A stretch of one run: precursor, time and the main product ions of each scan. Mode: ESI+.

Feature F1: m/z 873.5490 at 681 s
(595.253 999)|(535.229 726)|(873.548 654)|(596.262 432)|(536.239 182)|(594.239 156)|(594.271 148)|(595.306 88)|(511.150 82)|(537.243 78)|(597.266 71)|(357.064 71)|(643.324 69)|(155.102 65)|(403.189 61)|(457.269 60)|(869.711 59)|(567.264 55)

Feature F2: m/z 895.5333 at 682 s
(541.222 999)|(542.229 468)|(617.238 287)|(618.242 136)|(895.538 75)|(543.237 64)|(305.025 56)|(539.240 46)|(585.202 46)|(619.247 44)|(586.219 43)|(599.437 42)|(553.234 41)|(893.330 37)|(479.721 34)|(519.180 34)|(585.125 34)|(551.395 33)

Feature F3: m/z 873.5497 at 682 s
(595.260 999)|(873.545 802)|(596.261 748)|(535.228 489)|(536.235 423)|(594.240 361)|(593.251 211)|(170.092 138)|(597.252 129)|(871.556 129)|(533.198 128)|(501.315 123)|(319.229 121)|(592.306 116)|(140.974 106)|(344.972 103)|(565.228 100)|(564.220 99)

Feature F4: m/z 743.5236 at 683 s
(743.522 999)|(321.240 149)|(297.038 146)|(434.322 146)|(365.729 137)|(107.967 135)|(298.095 134)|(143.959 131)|(437.802 128)|(673.530 128)|(727.607 128)|(244.080 120)|(470.306 120)|(258.176 115)|(482.177 115)|(308.255 107)|(337.233 101)|(135.103 100)

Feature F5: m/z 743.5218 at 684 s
(743.513 999)|(167.993 236)|(339.215 209)|(423.120 206)|(512.151 204)|(551.497 184)|(741.981 184)|(354.121 177)|(503.098 177)|(158.967 150)|(741.588 150)|(210.100 147)|(333.176 147)|(442.877 135)|(347.221 125)|(442.958 125)|(633.423 125)|(676.268 120)

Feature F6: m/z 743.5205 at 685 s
(741.570 999)|(741.497 796)|(193.012 767)|(252.200 644)|(236.147 630)|(173.892 623)|(633.442 623)|(605.101 594)|(679.605 586)|(239.017 550)|(372.962 536)|(341.106 507)|(195.005 500)|(433.215 500)|(559.078 500)|(741.444 492)|(399.144 485)|(709.613 478)

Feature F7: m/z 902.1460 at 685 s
(623.251 999)|(902.138 782)|(624.243 435)|(863.022 392)|(605.242 276)|(583.284 271)|(483.074 255)|(115.114 228)|(216.149 202)|(706.453 200)|(529.223 192)|(624.281 187)|(423.145 180)|(565.291 180)|(606.233 180)|(545.219 177)|(301.140 162)|(563.236 157)

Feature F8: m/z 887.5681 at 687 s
(547.232 999)|(887.557 896)|(607.257 822)|(608.266 623)|(606.238 517)|(548.240 348)|(609.257 270)|(885.548 267)|(579.258 244)|(549.240 171)|(592.262 167)|(575.264 124)|(580.267 116)|(827.546 108)|(177.159 104)|(594.284 98)|(591.268 92)|(593.271 92)

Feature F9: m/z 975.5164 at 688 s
(553.218 999)|(554.232 691)|(629.236 639)|(907.544 479)|(929.533 316)|(909.557 234)|(908.521 199)|(555.240 169)|(629.171 142)|(971.618 120)|(633.216 116)|(630.249 115)|(619.202 102)|(630.156 102)|(539.002 97)|(380.989 96)|(533.238 79)|(619.284 78)

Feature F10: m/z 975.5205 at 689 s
(553.218 999)|(629.236 400)|(907.530 302)|(908.528 290)|(554.230 167)|(575.204 108)|(597.198 106)|(929.523 99)|(909.514 91)|(633.201 81)|(630.242 80)|(598.234 71)|(634.208 70)|(651.196 70)|(557.199 63)|(261.127 61)|(930.457 60)|(403.256 54)

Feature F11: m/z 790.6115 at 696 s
(722.614 999)|(723.615 326)|(420.262 179)|(587.535 157)|(787.549 150)|(253.203 138)|(677.462 135)|(104.041 120)|(761.509 118)|(751.030 116)|(435.165 113)|(493.377 112)|(726.552 98)|(476.127 93)|(703.127 93)|(435.003 88)|(723.401 85)|(757.514 85)

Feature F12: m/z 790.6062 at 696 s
(722.624 999)|(723.623 388)|(420.298 97)|(175.024 84)|(214.037 80)|(489.275 80)|(787.496 76)|(724.642 72)|(787.005 60)|(216.979 54)|(641.943 54)|(723.751 54)|(725.345 53)|(516.979 52)|(666.036 50)|(211.087 49)|(588.552 49)|(411.024 48)

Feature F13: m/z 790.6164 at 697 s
(722.631 999)|(723.634 392)|(724.635 288)|(420.270 155)|(787.613 104)|(226.955 85)|(763.561 82)|(788.675 75)|(519.141 72)|(724.550 72)|(788.088 72)|(790.612 72)|(788.447 67)|(146.016 66)|(437.201 56)|(749.959 54)|(198.980 53)|(722.446 52)

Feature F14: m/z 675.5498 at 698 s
(675.550 999)|(673.534 337)|(249.870 160)|(563.414 148)|(130.972 139)|(250.998 136)|(117.958 116)|(633.515 116)|(557.316 113)|(423.123 111)|(389.367 105)|(566.479 101)|(587.528 93)|(531.335 90)|(613.542 90)|(305.021 85)|(305.168 85)|(313.065 84)

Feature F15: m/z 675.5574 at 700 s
(675.552 999)|(673.498 220)|(673.538 184)|(469.191 170)|(272.976 165)|(451.264 165)|(672.600 162)|(610.999 156)|(577.520 144)|(135.962 139)|(673.590 110)|(403.327 107)|(561.412 107)|(543.399 105)|(563.423 103)|(618.395 100)|(643.353 93)|(563.453 91)

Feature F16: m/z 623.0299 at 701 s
(540.011 999)|(623.038 979)|(477.997 594)|(311.946 282)|(475.984 258)|(455.983 163)|(415.970 140)|(476.986 134)|(167.982 133)|(489.229 126)|(291.954 124)|(329.960 122)|(542.028 118)|(127.990 116)|(558.030 115)|(186.961 113)|(540.998 111)|(541.022 111)

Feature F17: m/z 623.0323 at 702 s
(540.004 999)|(623.036 775)|(413.968 264)|(477.984 251)|(558.004 240)|(393.969 193)|(475.995 186)|(559.024 136)|(125.990 128)|(241.951 123)|(269.939 117)|(415.972 106)|(186.963 96)|(541.030 94)|(117.953 89)|(411.983 89)|(619.431 89)|(329.952 87)

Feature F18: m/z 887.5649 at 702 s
(887.567 999)|(609.263 363)|(591.247 313)|(610.279 255)|(549.258 215)|(547.236 202)|(163.007 164)|(519.230 162)|(699.453 151)|(592.279 128)|(529.221 124)|(607.242 121)|(340.958 114)|(685.649 114)|(842.997 109)|(610.180 108)|(828.500 108)|(870.558 106)

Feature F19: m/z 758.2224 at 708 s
(281.049 999)|(503.104 558)|(239.097 446)|(355.072 444)|(359.033 430)|(221.082 408)|(341.014 324)|(282.047 263)|(360.042 244)|(415.051 224)|(267.002 213)|(504.110 205)|(299.055 203)|(342.016 196)|(222.083 171)|(369.125 161)|(475.999 160)|(283.049 149)

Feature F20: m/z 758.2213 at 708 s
(299.061 999)|(281.054 776)|(239.095 478)|(355.073 454)|(359.033 347)|(149.045 332)|(167.057 332)|(415.036 294)|(282.049 289)|(342.022 285)|(360.028 242)|(266.995 211)|(341.019 197)|(221.087 195)|(207.035 163)|(429.090 163)|(300.060 160)|(503.113 158)

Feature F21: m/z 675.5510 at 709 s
(675.550 999)|(673.536 184)|(411.351 136)|(425.269 134)|(563.416 118)|(301.214 114)|(599.157 100)|(265.946 92)|(667.360 84)|(252.969 80)|(376.876 76)|(613.464 76)|(264.778 74)|(323.007 66)|(486.947 52)|(563.794 52)

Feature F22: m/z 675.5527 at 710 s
(675.551 999)|(135.121 134)|(469.206 115)|(184.078 102)|(247.013 94)|(318.074 92)|(418.073 90)|(576.498 90)|(176.062 87)|(298.088 79)|(672.439 77)|(652.943 75)|(536.287 71)|(590.972 64)|(614.523 64)|(673.513 64)|(560.955 62)|(563.335 62)

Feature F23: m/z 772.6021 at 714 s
(704.615 999)|(705.621 354)|(228.955 204)|(209.122 183)|(423.132 153)|(770.646 152)|(645.475 144)|(115.964 140)|(507.066 135)|(368.992 116)|(751.987 116)|(425.328 110)|(194.999 107)|(726.423 105)|(420.271 103)|(600.959 99)|(669.625 99)|(353.000 94)

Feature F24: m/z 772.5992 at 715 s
(704.627 999)|(705.630 557)|(200.974 201)|(704.422 199)|(226.956 192)|(729.059 176)|(195.007 170)|(524.955 168)|(730.642 162)|(585.477 156)|(217.104 143)|(475.179 143)|(756.630 141)|(520.354 139)|(232.221 137)|(640.058 137)|(348.857 135)|(551.255 135)

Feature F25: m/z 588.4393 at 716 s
(588.437 999)|(222.975 222)|(153.020 197)|(175.147 157)|(517.435 157)|(314.162 141)|(586.523 136)|(547.036 134)|(558.055 120)|(235.096 113)|(540.401 97)|(544.452 94)|(457.983 92)|(558.013 92)|(549.336 88)|(467.061 53)

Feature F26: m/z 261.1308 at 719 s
(261.130 999)|(215.898 152)|(184.099 106)|(189.073 75)|(149.016 74)|(177.099 71)|(129.956 50)

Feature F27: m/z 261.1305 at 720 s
(261.129 999)|(228.894 86)|(163.056 79)|(167.074 66)|(161.072 51)

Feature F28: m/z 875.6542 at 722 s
(875.653 999)|(873.090 337)|(873.653 299)|(383.857 188)|(694.411 188)|(177.046 154)|(383.963 154)|(872.207 154)|(173.074 125)|(436.966 125)|(430.983 123)|(840.378 123)|(184.979 121)|(216.917 121)|(872.574 118)|(466.877 116)|(762.537 114)|(767.557 110)

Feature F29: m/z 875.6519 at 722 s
(875.652 999)|(873.650 412)|(105.906 204)|(873.556 169)|(873.144 165)|(436.968 160)|(422.911 153)|(311.009 144)|(551.011 138)|(874.115 126)|(837.035 121)|(580.540 119)|(753.978 119)|(175.034 117)|(575.201 115)|(524.039 103)|(764.515 101)|(739.450 96)

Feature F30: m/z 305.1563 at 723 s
(305.154 999)|(158.977 176)|(236.094 166)|(238.115 145)|(303.132 96)|(240.179 82)|(213.031 75)

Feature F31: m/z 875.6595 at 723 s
(875.668 999)|(872.159 285)|(401.284 234)|(385.014 214)|(832.996 214)|(292.025 194)|(226.953 164)|(148.971 161)|(304.980 161)|(342.993 161)|(873.574 155)|(294.938 141)|(855.698 141)|(872.603 141)|(217.102 133)|(741.562 133)|(811.434 127)|(874.020 125)

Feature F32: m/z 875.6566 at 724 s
(875.659 999)|(174.945 181)|(764.527 145)|(280.984 132)|(763.526 130)|(871.567 124)|(161.022 113)|(873.555 112)|(593.281 110)|(874.079 108)|(426.185 101)|(810.014 101)|(739.016 91)|(873.138 90)|(786.349 88)|(460.955 86)|(594.190 85)|(594.269 83)

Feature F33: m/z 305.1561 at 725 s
(161.105 999)|(170.938 781)|(265.136 712)|(259.123 689)|(213.237 586)|(276.109 575)|(264.142 563)

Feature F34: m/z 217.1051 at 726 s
(217.105 999)|(174.108 119)|(131.087 53)|(161.093 43)

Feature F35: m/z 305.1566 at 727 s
(305.158 999)|(303.144 49)|(227.122 38)|(226.019 26)|(285.072 24)

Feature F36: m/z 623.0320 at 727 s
(540.010 999)|(623.039 687)|(558.020 216)|(413.972 214)|(478.018 196)|(477.992 192)|(393.974 183)|(476.000 177)|(541.014 166)|(455.991 159)|(478.988 124)|(415.977 111)|(457.003 104)|(621.445 92)|(289.954 89)|(311.954 83)|(457.995 82)|(125.996 74)

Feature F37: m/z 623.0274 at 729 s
(623.024 999)|(540.000 706)|(455.992 397)|(477.993 343)|(558.006 238)|(393.973 227)|(475.998 178)|(415.964 141)|(413.966 122)|(457.976 117)|(371.968 108)|(331.970 86)|(541.010 86)|(353.959 76)|(269.941 74)|(372.970 73)|(352.946 66)|(349.977 63)

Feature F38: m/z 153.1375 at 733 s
(153.137 999)|(97.087 131)|(112.089 130)|(137.088 87)|(123.080 84)|(111.086 78)|(151.106 58)|(108.073 57)|(125.104 51)|(98.081 50)

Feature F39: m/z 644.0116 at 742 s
(644.010 999)|(113.965 195)|(311.014 160)|(378.073 152)|(437.222 140)|(262.029 139)|(256.091 134)|(451.391 123)|(320.768 117)|(133.974 112)|(135.968 112)|(123.115 111)|(532.967 108)|(328.785 103)|(256.918 102)|(391.082 102)|(235.911 100)|(606.565 99)

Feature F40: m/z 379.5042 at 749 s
(115.959 999)|(351.962 224)|(133.969 212)|(131.977 169)|(280.320 159)|(333.079 153)|(270.925 144)|(270.336 135)|(248.859 133)|(333.150 121)|(172.861 117)|(279.974 115)|(256.920 114)|(290.930 114)|(294.805 111)|(269.998 108)|(337.177 106)|(222.897 105)

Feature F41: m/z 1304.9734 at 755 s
(701.960 999)|(711.963 563)|(703.956 531)|(1304.984 471)|(702.962 276)|(713.958 157)|(851.909 141)|(683.943 128)|(685.950 101)|(712.967 82)|(295.887 78)|(721.935 74)|(704.957 71)|(701.866 63)|(282.884 58)|(705.974 58)|(622.038 52)|(273.943 51)

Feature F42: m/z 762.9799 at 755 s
(677.965 999)|(721.952 792)|(695.977 391)|(540.007 304)|(602.029 252)|(739.968 212)|(722.948 203)|(705.969 160)|(678.962 135)|(477.982 105)|(230.883 85)|(603.019 78)|(475.995 77)|(527.689 71)|(563.972 71)|(441.878 70)|(719.948 70)|(564.010 63)

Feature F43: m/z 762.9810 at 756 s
(677.963 999)|(721.950 751)|(602.023 527)|(695.969 240)|(739.966 208)|(540.013 187)|(678.954 136)|(564.039 122)|(722.955 122)|(676.961 89)|(477.988 84)|(582.026 79)|(302.831 73)|(719.942 70)|(540.099 69)|(393.982 65)|(593.925 65)|(603.023 65)

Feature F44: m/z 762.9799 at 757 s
(677.964 999)|(721.957 643)|(695.977 618)|(739.968 561)|(602.023 525)|(678.982 307)|(250.937 158)|(719.960 153)|(518.005 131)|(539.996 123)|(722.961 117)|(230.892 105)|(246.869 96)|(697.002 92)|(481.988 84)|(603.023 84)|(696.977 83)|(559.639 83)

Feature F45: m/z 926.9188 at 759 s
(246.863 999)|(282.879 441)|(264.872 223)|(622.070 217)|(622.037 188)|(324.901 159)|(721.947 154)|(323.918 148)|(695.974 145)|(723.900 145)|(278.907 136)|(502.828 136)|(261.894 127)|(246.834 126)|(160.969 120)|(923.000 120)|(254.889 118)|(758.601 118)

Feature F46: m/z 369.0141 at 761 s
(270.973 999)|(188.974 982)|(270.321 879)|(309.984 794)|(250.316 743)|(290.982 734)|(347.891 675)|(262.305 649)|(289.981 649)|(290.833 640)|(279.974 632)|(336.003 632)|(154.987 589)|(299.112 580)|(248.905 555)|(367.374 538)|(228.890 521)|(359.236 521)

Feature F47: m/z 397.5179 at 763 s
(115.958 999)|(133.969 348)|(277.967 168)|(298.971 139)|(316.985 127)|(295.980 110)|(328.983 108)|(338.987 101)|(168.003 91)|(307.985 80)|(113.962 79)|(247.932 79)|(393.966 68)|(326.991 67)|(296.991 57)|(341.698 56)|(337.989 54)|(307.963 53)

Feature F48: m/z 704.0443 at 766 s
(644.005 999)|(645.016 206)|(602.036 153)|(402.298 134)|(622.052 126)|(277.921 122)|(500.756 110)|(579.789 105)|(412.857 104)|(619.972 104)|(208.871 103)|(390.839 98)|(519.635 92)|(266.924 91)|(301.163 84)|(230.893 80)|(459.024 80)|(640.992 80)

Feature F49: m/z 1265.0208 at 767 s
(644.010 999)|(622.028 250)|(645.012 196)|(1117.606 67)|(706.387 60)|(729.925 59)|(869.908 58)|(172.979 54)|(646.594 53)|(829.259 49)|(1002.370 48)|(739.943 46)|(1184.636 45)|(220.908 44)|(350.975 44)|(745.705 43)|(952.841 42)|(641.635 41)

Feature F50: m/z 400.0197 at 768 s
(115.958 999)|(133.972 366)|(113.960 243)|(311.953 173)|(393.968 169)|(247.931 167)|(298.975 160)|(331.954 155)|(375.954 152)|(373.967 138)|(397.969 130)|(126.959 126)|(117.958 115)|(229.922 111)|(206.970 108)|(313.948 98)|(353.957 97)|(327.967 93)

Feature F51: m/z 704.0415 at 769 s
(644.009 999)|(602.018 163)|(240.908 144)|(338.979 135)|(421.045 123)|(458.799 119)|(591.977 119)|(645.031 117)|(640.998 116)|(442.138 111)|(622.036 110)|(603.015 105)|(616.959 105)|(395.077 104)|(206.923 98)|(424.932 96)|(621.996 92)|(518.018 89)

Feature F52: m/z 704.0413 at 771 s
(644.009 999)|(645.024 166)|(534.283 117)|(568.626 112)|(602.024 105)|(583.845 100)|(427.168 99)|(222.937 96)|(517.962 94)|(321.998 92)|(673.910 92)|(116.961 89)|(494.966 85)|(685.972 85)|(339.200 83)|(517.362 82)|(666.984 80)|(688.633 68)

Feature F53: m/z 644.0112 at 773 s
(644.008 999)|(602.020 290)|(124.944 141)|(293.941 141)|(549.686 103)|(539.995 101)|(313.790 98)|(497.998 96)|(351.002 94)|(562.010 94)|(435.657 92)|(223.981 84)|(338.847 83)|(302.950 82)|(331.888 79)|(394.877 78)|(500.030 75)|(186.963 72)

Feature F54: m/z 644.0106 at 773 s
(644.013 999)|(562.011 173)|(602.033 149)|(519.702 112)|(622.041 112)|(582.013 108)|(140.069 100)|(490.874 94)|(619.996 92)|(338.889 90)|(508.765 84)|(518.006 82)|(165.074 78)|(537.998 71)|(394.974 67)|(318.791 61)|(469.836 60)|(539.993 60)

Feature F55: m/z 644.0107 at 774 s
(644.004 999)|(602.024 851)|(318.795 205)|(622.033 191)|(632.022 149)|(204.889 144)|(290.938 139)|(603.035 133)|(178.892 128)|(577.665 128)|(378.817 122)|(553.706 117)|(558.646 113)|(602.999 109)|(637.950 109)|(521.314 102)|(558.022 98)|(228.993 95)

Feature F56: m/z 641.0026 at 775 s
(602.024 999)|(641.000 451)|(603.026 163)|(531.232 149)|(407.769 146)|(538.394 141)|(540.995 141)|(562.011 141)|(518.003 137)|(538.016 136)|(540.022 131)|(286.937 129)|(493.838 119)|(575.084 117)|(539.671 116)|(579.652 109)|(617.951 109)|(590.528 99)

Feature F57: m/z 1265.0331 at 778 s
(644.012 999)|(622.021 215)|(645.008 109)|(872.640 77)|(624.817 53)|(416.800 52)|(695.051 50)|(695.969 50)|(643.933 45)|(1089.852 45)|(606.659 44)|(967.598 40)|(574.766 36)|(723.969 36)|(740.020 36)|(647.006 35)|(666.689 33)|(816.956 33)

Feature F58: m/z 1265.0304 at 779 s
(644.011 999)|(645.029 263)|(622.014 130)|(643.945 121)|(916.519 106)|(572.576 104)|(646.004 91)|(738.329 91)|(711.935 90)|(589.704 84)|(578.776 80)|(892.385 78)|(482.705 74)|(1226.152 73)|(919.573 72)|(706.009 68)|(426.901 67)|(642.629 67)

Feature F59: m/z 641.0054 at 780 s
(602.019 999)|(604.037 222)|(539.996 156)|(346.801 134)|(601.920 122)|(630.993 114)|(521.995 111)|(310.865 102)|(622.031 100)|(416.775 91)|(468.653 90)|(393.353 86)|(631.740 76)|(569.769 73)|(603.021 63)|(619.973 60)|(252.833 54)|(581.997 52)

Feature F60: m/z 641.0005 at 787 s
(602.031 999)|(641.001 761)|(540.014 461)|(519.013 260)|(603.027 242)|(462.650 221)|(207.941 194)|(435.991 177)|(582.024 158)|(517.980 133)|(441.994 131)|(637.984 131)|(524.827 129)|(457.986 112)|(604.061 107)|(371.974 104)|(602.900 75)|(336.852 70)

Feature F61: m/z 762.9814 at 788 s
(677.958 999)|(721.957 822)|(739.981 356)|(602.025 347)|(722.965 329)|(695.976 263)|(678.972 230)|(502.013 155)|(697.979 118)|(200.836 113)|(719.956 112)|(622.025 104)|(443.887 102)|(564.044 100)|(413.970 94)|(457.968 93)|(385.864 90)|(540.021 90)

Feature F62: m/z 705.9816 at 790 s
(644.011 999)|(705.980 542)|(622.023 171)|(645.025 166)|(648.019 152)|(581.973 139)|(602.042 130)|(517.991 110)|(320.882 105)|(582.014 100)|(383.005 98)|(413.655 88)|(603.031 66)|(539.990 64)|(318.935 63)|(509.989 56)|(594.712 54)|(644.160 54)

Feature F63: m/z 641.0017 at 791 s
(602.022 999)|(517.993 100)|(530.031 88)|(637.976 84)|(542.008 78)|(169.007 76)|(536.699 71)|(540.005 68)|(602.157 61)|(602.095 56)|(562.010 48)|(472.744 44)|(565.781 44)|(603.031 44)

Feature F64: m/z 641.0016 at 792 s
(602.026 999)|(267.985 217)|(266.950 191)|(227.947 188)|(537.991 176)|(518.046 174)|(371.978 148)|(350.950 141)|(403.784 141)|(584.157 140)|(603.021 135)|(458.743 117)|(517.914 112)|(501.992 110)|(596.269 104)|(287.957 90)|(601.913 90)|(637.975 83)

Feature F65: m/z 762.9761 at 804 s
(677.969 999)|(695.966 377)|(721.954 360)|(602.019 280)|(678.992 272)|(622.023 251)|(739.964 190)|(603.034 179)|(477.976 145)|(675.970 135)|(515.931 129)|(540.008 121)|(696.972 102)|(391.975 101)|(534.957 101)|(697.980 101)|(383.867 100)|(725.786 100)

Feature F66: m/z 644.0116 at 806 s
(644.008 999)|(602.026 426)|(279.978 130)|(639.959 119)|(542.026 116)|(603.025 110)|(351.961 100)|(370.950 95)|(562.013 85)|(597.955 80)|(409.149 76)|(538.009 76)|(398.972 69)|(517.881 63)|(540.996 62)|(561.708 59)|(540.012 37)

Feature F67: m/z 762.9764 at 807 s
(677.966 999)|(721.963 889)|(602.023 381)|(695.977 296)|(739.970 251)|(701.946 241)|(502.024 217)|(622.032 183)|(722.971 181)|(673.932 176)|(140.071 174)|(483.801 153)|(429.103 148)|(705.997 145)|(745.969 141)|(637.905 140)|(657.947 138)|(478.006 133)

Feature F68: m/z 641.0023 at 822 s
(602.028 999)|(641.000 273)|(603.015 96)|(619.976 82)|(236.980 81)|(452.015 80)|(582.011 72)|(477.994 68)|(497.108 63)|(528.811 63)|(542.009 62)|(339.002 60)|(584.010 59)|(504.977 56)|(268.930 54)|(549.864 53)|(637.970 53)|(540.000 52)

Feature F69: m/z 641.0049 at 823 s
(602.016 999)|(641.004 267)|(603.037 231)|(328.000 96)|(521.995 85)|(604.037 82)|(517.995 70)|(622.021 70)|(540.010 70)|(231.901 62)|(443.744 62)|(455.995 57)|(537.342 53)|(288.915 50)|(435.134 50)|(470.746 50)|(319.998 49)|(413.978 48)

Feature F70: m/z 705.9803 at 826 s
(705.987 999)|(644.009 949)|(602.032 542)|(622.034 167)|(643.920 138)|(583.027 132)|(582.008 131)|(191.960 128)|(685.951 125)|(409.695 115)|(559.690 115)|(686.158 109)|(601.878 106)|(378.745 100)|(604.059 100)|(617.952 96)|(471.082 94)|(553.945 94)

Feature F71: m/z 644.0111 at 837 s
(602.027 999)|(518.000 365)|(582.033 265)|(519.999 173)|(298.988 168)|(601.973 133)|(394.935 129)|(522.001 129)|(477.987 126)|(341.230 122)|(620.941 122)|(540.004 117)|(583.016 105)|(639.986 105)|(562.002 104)|(455.997 98)|(163.032 96)|(485.737 95)

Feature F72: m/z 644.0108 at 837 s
(644.009 999)|(602.016 653)|(603.022 257)|(351.963 144)|(562.005 126)|(456.022 98)|(248.980 96)|(540.012 90)|(269.990 83)|(606.032 79)|(399.074 78)|(393.980 75)|(350.884 74)|(600.969 74)|(476.026 73)|(557.693 73)|(330.886 72)|(518.004 72)

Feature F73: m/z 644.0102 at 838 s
(644.008 999)|(602.026 388)|(497.999 265)|(639.968 221)|(517.991 215)|(603.016 175)|(562.016 166)|(457.983 127)|(351.994 126)|(500.009 109)|(604.035 100)|(473.930 91)|(393.967 89)|(637.954 84)|(622.966 80)|(394.961 75)|(638.977 75)|(558.017 74)

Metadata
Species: Trachymyrmex septentrionalis fungus garden (with Leucoagaricus fungus)
MS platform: maXis
Method: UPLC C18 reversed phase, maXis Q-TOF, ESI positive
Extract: dichloromethane-methanol 2:1
Latitude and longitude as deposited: 30.46 N, 84.38 W
Material: fungus garden
Health: healthy
Setting: Florida (colony collection site)
Data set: Fungus-growing T. septentrionalis Gardens Extracts LC-MS/MS
MassIVE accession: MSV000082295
